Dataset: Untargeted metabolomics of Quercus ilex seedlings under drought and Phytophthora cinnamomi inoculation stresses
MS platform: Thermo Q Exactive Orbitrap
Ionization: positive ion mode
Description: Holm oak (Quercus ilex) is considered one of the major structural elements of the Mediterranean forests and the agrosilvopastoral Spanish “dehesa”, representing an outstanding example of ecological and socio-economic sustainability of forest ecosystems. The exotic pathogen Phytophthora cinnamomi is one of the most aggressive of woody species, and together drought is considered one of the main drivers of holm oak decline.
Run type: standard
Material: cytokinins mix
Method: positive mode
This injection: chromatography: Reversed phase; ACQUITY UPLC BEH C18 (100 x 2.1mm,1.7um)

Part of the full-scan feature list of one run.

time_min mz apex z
0.70 127.9639 1.2e5 -
0.70 185.0417 1.1e5 -
0.72 228.9388 1.4e5 -
0.72 140.0699 1.3e5 -
0.72 213.9525 1.3e5 -
0.72 172.1328 1.2e5 -
0.72 151.9651 1.1e5 -
0.73 163.1244 6.8e5 -
0.73 163.9873 2.8e5 -
0.73 144.0653 2.2e5 -
0.73 304.9296 1.7e5 -
0.73 202.1071 1.5e5 -
0.73 185.1171 1.5e5 -
0.73 244.9506 1.4e5 -
0.73 279.9096 1.3e5 -
0.73 73.9446 1.1e5 -
0.74 190.9869 9.9e5 -
0.74 168.0130 3.1e5 -
0.74 189.0046 1.7e5 -
0.76 175.9603 2.4e5 -
0.76 130.0078 1.3e5 -
0.77 206.9529 3.2e5 -
0.77 134.0391 2.5e5 -
0.77 163.9872 2.1e5 -
0.77 160.9766 2.0e5 -
0.77 101.9395 1.9e5 -
0.77 347.8489 1.9e5 -
0.77 130.0497 1.5e5 -
0.77 84.0442 1.3e5 -
0.78 268.8905 3.8e5 -
0.78 141.0024 3.1e5 -
0.78 238.2008 1.9e5 -
0.78 196.0075 1.8e5 -
0.80 128.9505 1.4e6 -
0.80 158.9609 1.1e6 -
0.80 224.9480 6.1e5 -
0.80 211.9402 6.1e5 -
0.80 243.9062 4.6e5 -
0.80 121.0507 4.2e5 -
0.80 146.9611 3.9e5 -
0.80 140.9956 3.0e5 -
0.80 98.9874 2.9e5 -
0.80 291.9065 2.8e5 -
0.80 181.0326 1.9e5 -
0.80 180.9895 1.4e5 -
0.80 152.9028 1.4e5 -
0.81 144.9820 7.6e5 -
0.81 137.1323 1.4e5 -
0.81 182.9616 1.1e5 -
0.82 213.1845 1.4e5 -
0.82 179.1192 1.2e5 -
0.84 186.9556 3.0e5 -
0.84 94.0650 2.0e5 -
0.85 158.0026 2.6e5 -
0.85 180.0335 2.1e5 -
0.85 97.0395 1.6e5 -
0.85 168.9825 1.4e5 -
0.85 279.9095 1.3e5 -
0.85 269.2471 1.1e5 -
0.86 239.9351 6.2e5 -
0.86 238.9273 3.3e5 -
0.86 128.0190 2.6e5 -
0.86 234.9561 1.2e5 -
0.88 143.9966 3.8e5 -
0.88 295.8777 3.5e5 -
0.88 176.9712 2.9e5 -
0.89 184.0257 1.5e5 -
0.89 174.9809 1.2e5 -
0.89 185.0416 1.2e5 -
0.91 114.9713 1.4e6 -
0.91 193.9298 1.3e6 -
0.91 126.9713 6.9e5 -
0.91 142.9662 4.7e5 -
0.91 96.9607 3.2e5 -
0.91 160.9723 2.5e5 -
0.91 139.9877 2.3e5 -
0.91 123.9452 2.0e5 -
0.91 183.0287 1.6e5 -
0.91 222.9744 1.6e5 -
0.92 201.9321 7.9e5 -
0.92 130.9816 4.8e5 -
0.92 121.0646 4.5e5 -
0.92 348.8567 3.0e5 -
0.92 170.9729 2.7e5 -
0.92 91.9553 1.6e5 -
0.92 182.9365 1.5e5 -
0.92 84.0442 1.4e5 -
0.92 213.9524 1.3e5 -
0.92 120.0235 1.3e5 -
0.92 185.9886 1.2e5 -
0.92 152.0703 1.1e5 -
0.93 257.9218 2.4e5 -
0.93 178.9998 1.7e5 -
0.93 436.3415 1.6e5 -
0.93 185.1533 1.4e5 -
0.93 331.2085 1.3e5 -
0.95 143.0020 2.6e5 -
0.95 233.9219 2.1e5 -
0.95 158.0124 1.8e5 -
0.95 136.0616 1.2e5 -
0.96 153.9920 5.7e5 -
0.96 87.0439 5.4e5 -
0.96 163.9873 2.7e5 -
0.96 218.9576 1.2e5 -
0.96 247.9739 1.2e5 -
0.97 268.1036 2.0e5 -
0.97 202.1071 1.1e5 -
0.99 413.4166 1.2e5 -
1.00 163.9835 3.7e5 -
1.00 141.0023 2.8e5 -
1.00 171.9958 2.1e5 -
1.00 244.9507 1.5e5 -
1.00 137.0249 1.4e5 -
1.00 159.9450 1.3e5 -
1.01 122.9292 1.1e5 -
1.01 111.1166 1.1e5 -
1.03 227.9317 2.9e5 -
1.03 108.0806 1.5e5 -
1.03 308.8985 1.3e5 -
1.03 185.0416 1.1e5 -
1.04 159.0649 1.6e5 -
1.05 121.1010 1.1e5 -
1.07 241.2158 1.9e5 -
1.07 325.9148 1.6e5 -
1.07 135.0318 1.2e5 -
1.08 217.9537 1.3e5 -
1.10 160.0162 2.1e5 -
1.10 142.9910 1.4e5 -
1.10 170.9136 1.3e5 -
1.11 192.0288 1.4e5 -
1.12 167.0703 1.7e5 -
1.12 269.2469 1.1e5 -
1.14 163.9873 2.5e5 -
1.14 86.9925 2.1e5 -
1.14 106.9629 1.5e5 -
1.14 149.9401 1.5e5 -
1.14 184.0256 1.4e5 -
1.14 436.3414 1.3e5 -
1.14 127.9639 1.2e5 -
1.15 223.0633 2.0e5 -
1.15 237.9950 1.6e5 -
1.15 159.1377 1.3e5 -
1.15 140.0695 1.2e5 -
1.15 151.9651 1.2e5 -
1.16 223.9794 4.4e5 -
1.16 122.0598 2.7e5 -
1.16 324.2165 2.1e5 -
1.16 241.1219 1.5e5 -
1.16 128.1068 1.4e5 -
1.16 163.9557 1.4e5 -
1.16 152.0703 1.4e5 -
1.16 204.0077 1.3e5 -
1.18 113.0595 5.3e5 -
1.18 140.9398 2.4e5 -
1.18 173.9920 1.7e5 -
1.19 97.0283 3.0e5 -
1.19 128.0421 2.4e5 -
1.20 89.0595 5.7e5 -
1.20 163.9835 3.0e5 -
1.20 294.8829 1.8e5 -
1.20 107.0521 1.8e5 -
1.20 271.2263 1.3e5 -
1.22 116.9471 2.1e5 -
1.23 141.0023 3.1e5 -
1.23 117.9344 1.7e5 -
1.24 151.1115 1.2e5 -
1.24 231.1585 1.1e5 -
1.26 280.1620 1.6e5 -
1.26 238.2008 1.6e5 -
1.26 213.1089 1.5e5 -
1.27 185.0124 2.8e5 -
1.27 134.9866 2.0e5 -
1.27 245.1280 1.8e5 -
1.27 271.1511 1.4e5 -
1.27 185.1171 1.3e5 -
1.29 280.9038 1.5e5 -
1.30 146.9373 4.6e5 -
1.30 137.1322 1.5e5 -
1.30 97.0394 1.5e5 -
1.30 269.2470 1.4e5 -
1.30 158.0809 1.4e5 -
1.30 129.9549 1.4e5 -
1.30 217.9536 1.3e5 -
1.31 145.0493 6.5e5 -
1.31 119.9750 1.7e5 -
1.31 269.2834 1.5e5 -
1.31 133.0493 1.5e5 -
1.33 192.0288 1.9e5 -
1.33 169.0494 1.8e5 -
1.34 197.1534 1.6e5 -
1.34 308.8987 1.2e5 -
1.35 150.9639 2.4e5 -
1.35 186.0116 2.3e5 -
1.35 293.8887 2.2e5 -
1.35 86.0962 1.6e5 -
1.35 413.4167 1.4e5 -
1.37 153.0544 6.2e5 -
1.37 164.0929 4.6e5 -
1.37 213.9223 1.9e5 -
1.37 140.0700 1.1e5 -
1.38 109.0283 5.1e5 -
1.38 106.9917 1.9e5 -
1.38 213.9524 1.2e5 -
1.38 73.9447 1.2e5 -
1.39 116.1068 1.5e5 -
1.39 245.9849 1.2e5 -
1.41 215.9114 6.8e5 -
1.41 139.0388 2.6e5 -
1.41 252.1590 1.7e5 -
1.41 137.0958 1.4e5 -
1.42 135.9452 9.3e5 -
1.42 200.9470 4.6e5 -
1.42 141.0024 3.6e5 -
1.42 159.9451 1.3e5 -
1.42 129.9548 1.2e5 -
1.44 204.9686 2.2e5 -
1.44 140.0701 1.2e5 -
1.44 137.9608 1.1e5 -
1.45 163.9873 2.6e5 -
1.45 207.0478 1.5e5 -
1.45 152.9028 1.3e5 -
1.46 247.9375 6.7e5 -
1.46 154.9414 2.9e5 -
1.46 187.9637 2.2e5 -
1.46 371.1007 2.0e5 -
1.46 221.1169 1.6e5 -
1.48 98.9872 2.3e5 -
1.48 105.9346 2.2e5 -
1.48 213.9403 1.5e5 -
1.49 197.9006 1.7e5 -
1.49 159.1377 9.8e4 -
1.50 184.0257 1.4e5 -
1.50 100.0391 1.2e5 -
1.53 159.1014 1.3e5 -
1.53 137.0959 1.3e5 -
1.54 149.0231 6.5e5 -
1.54 163.9873 2.2e5 -
1.54 178.9591 1.4e5 -
1.54 130.0497 1.2e5 -
1.54 127.9638 1.0e5 -
1.56 392.2870 1.7e5 -
1.56 196.0075 1.5e5 -
1.56 163.0387 1.3e5 -
1.56 213.1845 1.3e5 -
1.57 213.1091 1.4e5 -
1.57 247.9739 1.1e5 -
1.60 125.9608 2.7e5 -
1.60 100.1118 1.5e5 -
1.61 165.0755 2.4e5 -
1.61 202.9634 2.0e5 -
1.61 88.9522 1.8e5 -
1.61 95.0853 1.8e5 -
1.61 163.9558 1.4e5 -
1.61 120.0235 1.1e5 -
1.63 98.9873 2.2e5 -
1.63 141.0544 2.2e5 -
1.63 218.9842 2.1e5 -
1.63 116.1068 1.6e5 -
1.64 164.9478 7.0e5 -
1.64 163.9835 2.7e5 -
1.64 145.9972 1.5e5 -
1.64 84.0442 1.3e5 -
1.64 168.9826 1.3e5 -
1.65 195.9662 6.7e5 -
1.65 218.9576 1.3e5 -
1.67 168.9971 2.7e5 -
1.67 163.9873 2.4e5 -
1.67 219.9426 1.9e5 -
1.67 207.0479 1.9e5 -
1.67 192.0288 1.6e5 -
1.67 206.1027 1.5e5 -
1.67 74.0679 1.1e5 -
1.68 132.0653 8.9e5 -
1.68 123.0438 7.4e5 -
1.68 105.0031 5.5e5 -
1.68 153.9556 5.1e5 -
1.68 245.9485 5.1e5 -
1.68 148.0390 4.7e5 -
1.68 133.0493 1.5e5 -
1.68 269.2835 1.5e5 -
1.69 164.0339 4.0e5 -
1.69 160.9693 1.7e5 -
1.69 146.9939 1.7e5 -
1.69 170.9136 1.4e5 -
1.69 149.9401 1.4e5 -
1.69 184.0256 1.2e5 -
1.69 223.9794 1.1e5 -
1.71 185.9885 1.2e5 -
1.72 125.0023 2.4e5 -
1.72 165.0909 1.6e5 -
1.72 163.0387 1.4e5 -
1.72 165.0544 1.2e5 -
1.72 151.9651 1.2e5 -
1.73 141.0023 2.9e5 -
1.73 158.9764 1.6e5 -
1.73 197.1533 1.4e5 -
1.73 97.0394 1.3e5 -
1.73 159.9450 1.2e5 -
1.75 103.9553 2.9e5 -
1.75 184.9692 1.9e5 -
1.75 185.1533 1.6e5 -
1.75 142.9910 1.3e5 -
1.75 188.9782 1.2e5 -
1.76 183.0288 1.3e5 -
1.76 308.8987 1.2e5 -
1.77 163.9400 4.4e5 -
1.77 184.9884 1.7e5 -
1.77 117.9344 1.6e5 -
1.77 135.0438 1.5e5 -
1.77 148.0967 1.1e5 -
1.79 311.8992 1.4e5 -
1.79 185.0416 1.3e5 -
1.80 244.9507 1.4e5 -
1.82 141.0023 2.7e5 -
1.83 107.0490 2.1e5 -
1.83 181.9505 1.6e5 -
1.83 280.1619 1.3e5 -
1.84 163.9873 2.4e5 -
1.84 445.8257 2.2e5 -
1.84 152.9972 2.1e5 -
1.84 185.1171 1.5e5 -
1.86 76.0391 2.0e5 -
1.86 238.2009 1.5e5 -
1.86 128.1068 1.5e5 -
1.86 247.9739 1.2e5 -
1.86 127.9639 1.2e5 -
1.87 165.0755 2.3e5 -
1.87 213.1090 1.5e5 -
1.87 207.0478 1.3e5 -
1.88 130.0497 1.2e5 -
1.88 133.0646 1.1e5 -
1.90 107.9502 2.5e5 -
1.90 106.9629 1.4e5 -
1.92 223.9794 1.3e5 -
1.94 367.2685 1.4e5 -
1.94 413.4165 1.3e5 -
1.94 271.1511 1.3e5 -
1.95 269.2835 1.4e5 -
1.95 183.0288 1.3e5 -
1.98 204.0077 1.5e5 -
1.98 213.9404 1.5e5 -
1.98 107.0521 1.2e5 -
1.99 343.3386 2.9e5 -
1.99 137.9608 1.4e5 -
1.99 152.0703 1.2e5 -
1.99 152.9028 1.2e5 -
1.99 119.0337 1.1e5 -
1.99 148.0966 1.1e5 -
2.01 227.9379 1.3e6 -
2.01 257.2470 1.9e5 -
2.01 125.0231 1.8e5 -
2.01 137.1322 1.5e5 -
2.02 141.0023 2.6e5 -
2.02 196.0907 1.6e5 -
2.02 137.0958 1.4e5 -
2.02 151.9651 1.4e5 -
2.02 165.9845 1.2e5 -
2.03 163.9873 2.4e5 -
2.05 170.9136 1.4e5 -
2.06 245.9851 1.2e5 -
2.07 189.0003 1.8e5 -
2.07 282.9296 1.2e5 -
2.09 165.9756 2.9e5 -
2.09 144.0009 2.3e5 -
2.09 189.9759 1.7e5 -
2.09 213.1090 1.4e5 -
2.10 120.0442 1.6e5 -
2.10 100.1118 1.4e5 -
2.11 141.0023 3.3e5 -
2.11 74.0680 1.7e5 -
2.11 130.0497 1.5e5 -
2.11 130.0078 1.2e5 -
2.13 222.9744 1.7e5 -
2.13 269.2471 1.3e5 -
2.13 154.9641 1.2e5 -
2.13 217.9536 1.2e5 -
2.14 123.9452 1.9e5 -
2.14 122.9292 1.3e5 -
2.14 244.9507 1.3e5 -
2.14 132.1017 1.3e5 -
2.14 140.0686 1.2e5 -
2.16 168.9826 1.2e5 -
2.18 97.0395 1.4e5 -
2.20 88.0836 1.4e5 -
2.20 213.1593 1.2e5 -
2.21 81.0697 1.9e5 -
2.21 108.0806 1.3e5 -
2.22 241.1219 1.4e5 -
2.22 231.1158 1.2e5 -
2.24 165.0755 2.1e5 -
2.24 114.9639 1.3e5 -
2.25 142.9910 1.3e5 -
2.25 213.9404 1.1e5 -
2.26 172.1328 1.3e5 -
2.26 269.2835 1.2e5 -
2.28 111.0439 4.3e5 -
2.28 103.0752 1.1e5 -
2.30 122.9292 1.1e5 -
2.32 154.9641 1.2e5 -
2.32 150.0057 1.2e5 -
